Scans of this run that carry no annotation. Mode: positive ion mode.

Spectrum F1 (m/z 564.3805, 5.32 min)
564.376 100; 407.938 19; 208.051 14; 367.284 13; 156.120 13; 453.093 12; 104.022 12; 353.970 12; 371.127 12; 130.999 11; 302.894 11; 454.872 11; 517.914 11; 366.953 10; 363.871 10; 112.995 9; 270.036 9; 503.855 9; 389.215 8; 429.191 8; 309.885 8; 305.050 7; 322.975 7; 358.943 7; 444.900 7; 449.503 7; 291.955 6; 431.030 6

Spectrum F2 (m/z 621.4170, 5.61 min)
621.418 100; 140.072 25; 566.308 19; 294.894 15; 540.000 15; 619.819 15; 354.165 14; 531.558 14; 323.833 13; 455.978 13; 490.849 13; 572.313 13; 578.029 13; 530.996 13; 430.861 13; 434.919 13; 311.336 12; 480.954 12; 279.117 12; 334.953 12; 512.869 12; 367.883 11; 376.875 11; 413.276 11; 503.999 11; 437.069 11; 414.279 11; 471.843 10; 509.952 10; 472.949 10; 347.830 9; 351.961 9; 414.984 9; 393.857 9; 605.261 8; 558.018 7

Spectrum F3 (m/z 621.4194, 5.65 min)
621.418 100; 569.473 14; 466.839 12; 151.011 10; 86.104 9; 299.019 9; 144.958 9; 619.522 9; 561.046 9; 406.912 9; 459.919 9; 549.085 8; 249.154 8; 229.121 8; 334.964 8; 526.966 8; 256.872 7; 477.982 7; 149.012 7; 252.798 7; 479.177 7; 211.116 7; 368.956 6; 425.391 6; 226.993 6; 315.040 6; 267.959 6; 302.954 6; 558.020 6; 137.054 6; 390.908 6; 481.988 5; 492.021 5; 303.179 5; 414.935 5; 482.901 5

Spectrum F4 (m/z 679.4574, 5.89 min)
679.456 100; 536.873 13; 129.099 12; 286.206 12; 547.096 12; 563.038 12; 249.028 12; 436.885 12; 659.037 11; 502.018 10; 266.899 10; 448.105 10; 293.036 10; 584.446 10; 553.050 10; 532.859 9; 535.819 9; 490.954 9; 650.116 9; 350.898 9; 370.774 9; 446.809 9; 511.006 9; 576.791 9; 530.100 9; 383.829 8; 420.831 7; 622.007 7; 469.104 6; 593.351 5

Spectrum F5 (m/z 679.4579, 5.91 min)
679.458 100; 671.306 10; 278.002 9; 265.942 9; 268.884 9; 234.180 8; 564.842 8; 537.504 8; 97.989 8; 549.694 8; 650.020 8; 405.121 7; 499.083 7; 342.949 7; 521.145 7; 677.672 7; 416.779 7; 300.005 6; 486.809 6; 305.106 6; 494.979 6; 136.916 6; 404.937 6; 523.758 6; 119.094 6; 447.028 6; 516.097 6; 512.140 6; 605.866 6; 472.827 6; 568.922 6; 423.240 5; 497.024 5; 454.219 5; 416.884 5; 677.310 5

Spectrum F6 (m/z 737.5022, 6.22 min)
737.502 100; 403.043 12; 574.246 10; 243.957 10; 449.930 10; 509.822 10; 302.857 9; 177.134 9; 55.913 9; 386.987 8; 261.966 8; 151.021 8; 456.315 8; 397.151 7; 118.098 7; 548.358 7; 577.003 7; 546.939 7; 212.902 7; 577.046 7; 475.269 7; 476.839 7; 600.472 6; 384.808 6; 510.954 6; 704.302 6; 385.932 6; 488.755 6; 723.059 6; 735.470 6; 175.136 6; 196.952 6; 328.033 6; 630.974 6; 638.884 6; 476.015 6

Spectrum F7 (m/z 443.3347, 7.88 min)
443.334 100; 87.046 13; 160.026 12; 259.088 10; 212.934 10; 378.404 9; 268.177 9; 131.006 9; 162.050 9; 159.122 8; 191.123 8; 192.944 8; 149.027 8; 165.055 8; 184.987 7; 384.379 7; 387.124 7; 189.015 7; 399.237 7; 333.906 7; 376.034 7; 357.187 6; 340.095 6; 330.937 6; 282.903 5

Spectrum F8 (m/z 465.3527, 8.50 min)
465.352 100; 365.363 10; 368.360 9; 166.945 9; 242.951 9; 231.008 9; 107.964 9; 134.019 9; 262.990 9; 334.923 8; 315.188 8; 311.094 8; 443.161 8; 447.255 8; 206.997 7; 176.055 7; 311.286 7; 354.232 7; 218.936 6; 300.915 6; 312.090 6; 463.181 6; 270.209 6; 133.066 6; 210.045 6; 463.305 6; 353.230 5; 198.960 4; 200.947 4; 186.911 4; 265.971 4

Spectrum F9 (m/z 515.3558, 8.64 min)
515.354 100; 145.020 15; 382.895 15; 372.165 14; 283.264 13; 431.162 13; 280.997 13; 203.128 12; 371.159 12; 87.044 12; 208.100 12; 364.178 12; 158.959 12; 291.113 11; 236.880 11; 471.307 11; 155.966 11; 412.827 11; 310.827 10; 353.256 10; 374.351 10; 411.262 10; 200.958 9; 341.221 9; 435.362 9; 255.056 8; 501.342 7; 513.504 7; 512.500 6

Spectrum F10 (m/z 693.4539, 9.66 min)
693.454 100; 505.350 14; 551.502 13; 691.452 12; 211.093 12; 552.507 12; 437.217 10; 329.244 7; 506.352 6; 691.512 5; 483.367 5; 239.239 4; 484.369 4; 397.258 4; 151.033 4; 438.217 4; 437.273 3; 313.279 3; 435.272 3; 454.301 3; 510.460 3; 398.221 3; 549.532 3; 406.335 3; 82.078 3; 209.120 3; 369.201 3; 125.099 3; 297.172 3; 491.356 3; 498.418 3; 120.917 3; 690.574 3; 691.713 3; 98.110 3; 171.103 3

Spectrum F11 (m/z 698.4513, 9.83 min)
698.448 100; 203.126 55; 200.120 47; 462.023 23; 233.171 22; 695.459 19; 214.145 18; 264.175 18; 319.216 18; 87.044 17; 145.091 16; 399.217 16; 414.275 16; 221.069 16; 431.257 16; 258.155 16; 287.186 16; 342.776 15; 352.801 15; 101.081 15; 429.925 15; 197.974 14; 359.199 14; 538.496 14; 696.462 14; 343.775 14; 441.322 14; 457.285 14; 482.272 14; 215.141 14; 476.969 14; 107.968 13; 261.165 13; 592.398 13; 204.130 13; 371.169 13

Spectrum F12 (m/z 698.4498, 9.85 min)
698.451 100; 229.144 45; 145.086 28; 200.119 27; 87.044 27; 287.178 26; 261.169 25; 696.471 20; 243.156 19; 287.206 18; 695.440 16; 553.505 16; 117.091 15; 159.140 15; 193.151 15; 475.286 14; 259.162 14; 305.165 14; 184.884 14; 258.158 14; 288.184 14; 418.254 13; 235.154 13; 179.115 13; 446.722 13; 695.391 13; 695.508 12; 413.296 12; 417.250 12; 533.324 12; 531.310 11; 231.163 11; 461.327 11; 319.210 11; 393.033 11; 654.270 11

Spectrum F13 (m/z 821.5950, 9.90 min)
821.599 100; 489.375 13; 298.314 13; 405.318 12; 520.992 12; 819.569 12; 810.573 12; 215.145 10; 291.134 10; 154.083 10; 172.109 10; 134.082 10; 284.813 10; 549.337 9; 631.020 9; 322.137 9; 117.087 9; 590.330 9; 563.493 9; 618.029 9; 133.092 9; 651.447 9; 660.950 9; 316.121 9; 342.782 9; 787.585 9; 283.161 8; 433.043 8; 167.977 8; 233.171 8; 773.600 8; 615.571 8; 429.176 8; 336.323 8; 532.356 8; 581.587 8

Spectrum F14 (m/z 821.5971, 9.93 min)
821.597 100; 488.334 14; 355.087 13; 199.182 13; 86.097 13; 449.210 13; 414.345 12; 474.854 12; 458.297 11; 441.240 11; 658.270 11; 675.462 11; 157.106 11; 363.808 10; 233.168 10; 723.846 10; 443.242 10; 819.854 10; 374.152 10; 819.706 10; 761.484 9; 337.151 9; 465.196 9; 776.456 9; 777.564 9; 494.946 9; 399.174 8; 819.080 8; 413.298 8; 418.121 8; 591.491 8; 593.324 8; 433.383 8; 762.527 8; 414.268 8; 165.932 8

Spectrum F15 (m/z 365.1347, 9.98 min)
108.088 100; 159.115 89; 305.196 84; 183.191 82; 349.318 69; 184.171 67; 324.324 63; 190.055 56; 363.333 51; 114.027 42; 135.131 42

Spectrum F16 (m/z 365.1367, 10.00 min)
330.319 100; 135.115 91; 192.960 88; 182.892 85; 156.090 83; 179.057 81; 184.895 74; 345.280 74; 183.182 72; 184.168 68; 324.326 67; 303.147 64; 244.103 62; 349.337 61; 319.143 57; 246.020 54; 155.981 52; 349.311 51; 363.174 48; 268.845 46; 308.305 39

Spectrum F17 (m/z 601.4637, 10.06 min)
601.466 100; 133.084 13; 376.242 11; 164.904 10; 599.104 9; 321.242 9; 596.523 9; 598.438 9; 174.010 8; 310.824 8; 598.394 8; 404.737 8; 432.253 8; 145.049 8; 230.142 8; 122.095 8; 145.100 8; 329.067 8; 213.117 7; 184.888 7; 350.959 7; 157.083 7; 275.997 7; 383.246 7; 227.193 7; 263.123 7; 461.395 7; 169.045 6; 292.163 6; 326.181 6; 346.978 6; 579.278 6; 599.708 6; 429.278 6; 165.116 6; 185.103 6

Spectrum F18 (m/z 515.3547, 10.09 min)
515.354 100; 513.413 52; 513.352 26; 353.238 19; 469.316 19; 243.848 17; 356.098 15; 277.085 14; 358.311 14; 454.232 14; 87.044 13; 336.818 13; 427.805 13; 180.873 13; 413.264 13; 475.429 13; 513.825 12; 176.800 12; 154.127 12; 181.947 12; 208.212 12; 221.116 11; 283.258 11; 176.072 11; 184.887 11; 441.933 11; 373.156 11; 307.120 11; 329.172 11; 507.374 11; 394.821 10; 453.796 10; 512.497 10; 357.149 10; 513.507 10; 389.342 10

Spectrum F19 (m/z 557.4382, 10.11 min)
557.440 100; 555.371 7; 393.992 7; 131.945 6; 270.255 6; 544.831 6; 431.861 6; 211.995 6; 260.088 6; 154.100 6; 177.091 6; 436.230 6; 554.374 6; 554.806 5; 554.874 5; 132.098 5; 302.822 5; 343.768 5; 149.129 5; 357.819 5; 284.822 5; 554.530 5; 233.903 5; 269.876 5; 387.144 5; 515.324 5; 163.051 5; 516.315 5; 132.984 5; 343.160 5; 459.391 5; 511.444 5; 165.088 4; 509.360 4; 184.881 4; 176.061 4

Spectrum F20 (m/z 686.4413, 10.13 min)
686.437 100; 186.123 56; 355.098 48; 258.165 42; 422.134 40; 653.570 38; 190.911 37; 233.178 37; 257.163 37; 296.268 37; 237.156 36; 516.026 36; 87.048 35; 186.143 35; 511.327 34; 82.944 34; 200.118 34; 171.106 32; 117.095 32; 273.191 32; 229.143 31; 317.855 31; 525.343 30; 132.103 30; 203.126 29; 216.916 28; 311.178 28; 137.107 28; 271.227 28; 683.519 28; 238.115 27; 358.146 27; 453.818 27; 433.205 27; 684.437 27; 215.156 26

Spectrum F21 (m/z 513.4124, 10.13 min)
513.413 100; 256.263 8; 469.319 8; 411.289 5; 476.071 5; 85.104 5; 219.953 5; 469.351 5; 344.170 5; 184.890 5; 90.980 5; 174.049 5; 384.738 5; 270.827 5; 342.181 5; 368.994 5; 412.283 5; 473.278 5; 415.280 5; 167.796 4; 124.109 4; 329.244 4; 505.151 4; 260.158 4; 343.132 4; 296.022 4; 510.509 4; 283.264 4; 372.420 4; 379.802 4; 472.012 4; 511.309 4; 511.349 4; 274.273 3; 395.323 3; 444.985 3

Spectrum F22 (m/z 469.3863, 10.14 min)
469.386 100; 227.200 17; 86.103 12; 361.124 10; 311.084 10; 466.427 10; 132.105 10; 466.547 9; 95.081 8; 142.184 8; 312.101 8; 463.041 8; 259.108 8; 215.171 8; 254.244 8; 242.959 8; 172.080 8; 464.651 8; 116.050 7; 467.234 7; 175.037 7; 349.664 7; 408.779 7; 269.002 7; 451.390 7; 444.327 7; 190.901 7; 231.112 6; 391.246 6; 191.181 6; 346.101 6; 184.887 6; 231.971 6; 304.308 6; 391.191 6; 467.548 6

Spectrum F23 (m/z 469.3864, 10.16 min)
469.385 100; 199.965 10; 242.955 7; 125.068 6; 285.094 6; 467.814 6; 190.876 6; 311.094 6; 176.064 6; 341.137 5; 397.036 5; 464.741 5; 126.099 5; 228.971 5; 344.136 5; 450.276 5; 467.311 5; 467.389 5; 283.260 5; 285.235 5; 357.082 5; 195.093 5; 467.213 5; 273.073 5; 462.656 5; 248.878 4; 107.084 4; 466.357 4; 115.078 4; 107.006 4; 321.199 4; 426.290 4; 467.135 4; 254.244 4; 466.540 4; 198.963 4

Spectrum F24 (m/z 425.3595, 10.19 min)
425.359 100; 244.178 12; 382.438 12; 371.155 12; 365.132 11; 169.011 11; 357.152 11; 151.111 10; 138.910 10; 202.218 10; 285.817 10; 353.317 10; 309.179 9; 80.949 8; 323.141 8; 167.110 8; 343.223 8; 313.353 8; 286.812 8; 311.322 8; 118.973 7; 143.074 7; 204.912 7; 199.131 7; 335.179 7; 324.321 6; 220.074 5; 268.301 5; 90.975 5; 400.426 5

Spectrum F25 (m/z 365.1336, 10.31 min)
183.183 100; 95.085 66; 324.330 66; 105.075 64; 174.096 60; 335.341 58; 167.137 53; 333.172 49; 278.131 47; 348.363 47; 202.901 41; 363.279 35

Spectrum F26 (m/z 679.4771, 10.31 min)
677.408 100; 235.162 34; 409.264 28; 663.452 28; 186.123 22; 87.053 21; 215.146 20; 200.122 19; 122.940 19; 426.965 18; 259.164 18; 261.172 17; 509.217 17; 593.389 17; 133.089 17; 165.087 17; 676.950 17; 516.327 17; 677.522 17; 468.380 16; 553.358 16; 175.133 16; 263.170 16; 341.180 16; 381.131 16; 213.212 15; 155.014 15; 149.957 14; 365.134 14; 675.455 14; 676.756 14; 284.835 13; 600.466 13; 364.200 13; 525.364 13; 487.317 12

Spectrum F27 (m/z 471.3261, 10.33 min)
471.326 100; 469.385 27; 243.280 15; 129.063 14; 241.949 14; 152.114 13; 170.962 13; 335.094 13; 268.027 12; 383.285 12; 409.264 12; 468.389 11; 429.269 11; 431.385 11; 285.806 11; 312.944 11; 343.129 10; 414.214 10; 164.149 10; 302.822 10; 184.892 10; 172.118 9; 167.055 8; 256.254 8; 361.792 8; 468.544 8; 415.343 8; 106.084 8; 197.074 7; 404.173 7; 242.134 7; 430.526 7; 469.250 7; 248.119 7

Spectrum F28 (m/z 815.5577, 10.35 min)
815.558 100; 244.164 44; 186.125 31; 215.146 31; 175.134 29; 813.083 24; 247.831 18; 233.169 18; 176.137 17; 331.210 16; 813.591 16; 532.405 16; 157.127 15; 234.186 15; 200.122 15; 206.146 15; 258.158 15; 452.285 15; 394.883 14; 809.224 14; 115.078 14; 313.187 14; 505.374 14; 785.503 14; 813.440 14; 487.313 13; 515.294 13; 607.041 13; 768.982 13; 273.184 13; 157.102 13; 234.116 12; 265.168 12; 310.816 12; 619.412 12; 664.940 12

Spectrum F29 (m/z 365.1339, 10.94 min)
95.048 100; 238.071 97; 184.895 91; 184.176 84; 162.049 81; 243.097 80; 284.302 80; 315.117 79; 335.131 69; 108.983 67; 324.112 57; 363.371 41; 305.156 40; 312.325 34

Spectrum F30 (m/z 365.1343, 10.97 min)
184.892 100; 131.160 98; 90.975 89; 132.995 89; 210.049 74; 163.053 68; 162.047 63; 363.174 57; 346.167 54; 107.086 52; 339.347 52; 161.016 48

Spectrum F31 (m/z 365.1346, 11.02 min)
184.896 100; 176.076 53; 198.858 52; 184.938 48; 363.325 47; 158.957 46; 135.004 44; 347.366 40; 149.026 38; 90.976 36; 363.154 32; 134.074 31; 260.113 25; 324.316 22; 188.062 20

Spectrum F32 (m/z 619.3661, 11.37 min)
619.369 100; 617.412 24; 158.965 21; 393.976 18; 573.360 18; 176.064 17; 88.048 16; 87.044 16; 617.451 16; 216.922 16; 574.368 15; 242.283 15; 562.318 15; 215.089 14; 382.196 14; 269.883 13; 333.187 13; 346.036 13; 590.716 13; 336.363 12; 376.320 12; 589.746 12; 338.342 12; 266.952 12; 370.045 11; 389.259 11; 168.991 11; 491.409 11; 452.303 11; 107.962 10; 278.995 10; 453.022 10; 573.684 10; 615.590 10; 300.954 10; 482.281 10

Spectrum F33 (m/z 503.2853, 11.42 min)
503.286 100; 457.283 35; 501.323 27; 176.067 23; 184.986 19; 282.289 18; 243.117 18; 301.207 17; 501.425 17; 162.048 17; 426.787 16; 371.150 16; 447.270 15; 458.290 15; 472.747 15; 221.146 14; 412.276 14; 164.999 14; 314.727 14; 373.150 14; 161.019 14; 372.789 13; 82.943 13; 293.020 13; 449.303 13; 399.241 13; 459.383 13; 313.199 12; 444.885 12; 251.148 12; 437.224 12; 218.088 12; 345.126 12; 500.832 12; 131.006 12; 158.966 12

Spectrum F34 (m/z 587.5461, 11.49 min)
587.549 100; 176.067 24; 585.557 21; 585.502 20; 226.954 20; 566.404 17; 160.037 16; 158.968 15; 165.091 15; 519.266 15; 294.990 14; 307.117 13; 124.090 13; 375.345 13; 361.990 13; 296.988 13; 488.822 12; 551.996 12; 350.264 12; 518.980 12; 338.079 12; 583.905 12; 417.231 12; 315.013 11; 517.487 11; 584.896 11; 341.197 11; 451.957 11; 527.013 11; 319.908 11; 309.327 10; 313.065 10; 479.256 10; 215.060 10; 324.905 10; 583.406 10

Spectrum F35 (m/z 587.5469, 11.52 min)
587.551 100; 199.131 25; 109.101 17; 313.229 16; 520.406 14; 175.031 14; 164.088 14; 227.157 14; 492.665 14; 186.124 13; 533.317 13; 191.112 12; 329.239 12; 176.069 12; 268.952 12; 487.331 12; 519.250 12; 585.482 11; 184.889 11; 287.020 11; 353.267 11; 542.748 11; 584.600 11; 360.149 10; 406.182 10; 585.516 10; 316.251 10; 384.968 10; 445.332 10; 298.287 10; 164.012 9; 177.112 9; 381.939 9; 521.281 9; 474.385 9; 517.462 9

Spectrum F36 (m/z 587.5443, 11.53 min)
587.547 100; 184.889 24; 216.924 24; 585.528 21; 226.952 20; 226.932 19; 584.875 17; 284.918 16; 200.943 15; 522.270 15; 380.242 15; 390.254 15; 148.168 15; 176.064 14; 584.410 14; 504.331 13; 570.866 13; 393.004 12; 519.339 12; 179.032 12; 269.092 12; 546.969 12; 199.132 12; 296.181 12; 572.724 12; 139.069 11; 282.063 11; 322.050 11; 162.051 11; 321.925 10; 250.255 10; 404.296 10; 478.984 10; 543.483 10; 421.225 10; 584.367 10

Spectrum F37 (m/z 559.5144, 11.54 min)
559.514 100; 557.436 30; 80.948 22; 226.951 22; 474.314 20; 255.052 20; 213.011 19; 161.011 19; 205.079 19; 301.207 16; 553.044 16; 557.194 16; 489.302 16; 289.159 15; 90.980 15; 408.966 15; 160.033 15; 333.287 14; 358.155 14; 443.235 14; 471.340 14; 478.984 14; 135.006 14; 556.368 13; 237.111 13; 286.982 13; 375.150 13; 557.137 13; 312.310 13; 353.801 13; 427.310 13; 475.015 12; 513.381 12; 443.972 12; 357.182 12; 434.739 12

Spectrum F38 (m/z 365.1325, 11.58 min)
324.333 100; 363.051 62; 148.001 59; 125.058 55; 221.124 50; 90.976 45; 180.068 45; 124.113 44; 175.030 44; 307.111 44; 184.181 39; 158.964 36; 184.888 36; 148.081 26; 313.731 26

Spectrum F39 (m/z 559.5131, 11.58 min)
559.511 100; 515.320 15; 516.303 14; 557.446 14; 523.551 14; 358.908 12; 557.390 12; 158.969 12; 321.137 11; 270.976 11; 405.375 10; 427.992 10; 301.219 10; 357.170 10; 128.098 10; 236.836 10; 534.777 10; 211.034 10; 258.153 10; 359.183 10; 388.935 10; 478.365 10; 425.204 9; 220.961 9; 290.963 8; 389.257 8; 474.976 8; 557.487 8; 291.149 8; 441.316 8; 503.456 8; 235.135 8; 359.137 8; 389.335 8; 419.216 8; 182.896 8

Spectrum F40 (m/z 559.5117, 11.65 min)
559.512 100; 515.320 37; 158.964 26; 536.355 20; 156.122 18; 502.966 17; 191.031 17; 337.003 16; 175.038 15; 556.424 15; 202.002 15; 376.954 15; 388.206 15; 517.397 15; 371.152 15; 538.577 15; 260.930 14; 483.353 14; 254.050 14; 216.949 14; 388.296 14; 390.894 13; 216.926 13; 225.073 13; 265.976 13; 177.109 13; 255.125 13; 499.365 13; 365.202 13; 287.161 12; 304.029 12; 556.457 12; 259.868 12; 155.107 11; 307.945 11; 433.252 11

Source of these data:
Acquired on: maXis
Run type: blank
Study: CF Strains Todd Hewitt Agar
